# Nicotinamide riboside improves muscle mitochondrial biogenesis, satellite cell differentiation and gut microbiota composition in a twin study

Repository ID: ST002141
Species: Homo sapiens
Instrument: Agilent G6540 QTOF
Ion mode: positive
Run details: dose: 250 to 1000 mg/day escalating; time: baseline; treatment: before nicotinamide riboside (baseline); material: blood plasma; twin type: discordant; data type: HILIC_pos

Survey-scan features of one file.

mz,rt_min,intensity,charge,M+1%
551.210,2.10,1.9e3,1,33
266.223,2.10,7.4e2,-,-
378.321,2.10,6.2e2,-,-
74.059,2.10,4.6e2,-,-
277.198,2.10,4.0e2,-,-
133.077,2.10,3.8e2,-,-
130.050,2.11,2.0e3,-,-
310.165,2.11,1.8e3,-,-
248.094,2.11,1.0e3,-,-
147.077,2.11,6.5e2,-,-
111.091,2.11,5.5e2,-,-
378.177,2.11,5.4e2,-,-
247.108,2.11,5.2e2,-,-
168.119,2.11,5.1e2,-,-
212.142,2.12,1.2e3,-,-
425.366,2.12,1.1e3,-,-
126.066,2.12,8.8e2,-,-
228.232,2.12,4.0e2,-,-
498.401,2.12,3.8e2,-,-
364.341,2.13,1.7e3,-,-
142.097,2.13,7.1e2,-,-
454.373,2.13,4.7e2,-,-
468.303,2.13,3.9e2,-,-
276.196,2.14,1.1e3,-,-
656.314,2.14,6.6e2,1,60
759.573,2.14,6.5e2,-,-
148.042,2.14,6.2e2,-,-
274.166,2.14,5.9e2,-,-
468.312,2.14,5.2e2,-,-
208.170,2.14,4.3e2,-,-
349.249,2.14,4.2e2,-,-
213.143,2.14,4.1e2,-,-
337.276,2.15,5.9e2,-,-
567.182,2.15,5.5e2,-,-
115.087,2.15,5.5e2,-,-
59.060,2.15,4.7e2,-,-
542.424,2.15,3.9e2,-,-
392.346,2.15,3.7e2,-,-
955.580,2.16,1.5e3,1,69
122.081,2.16,1.4e3,-,-
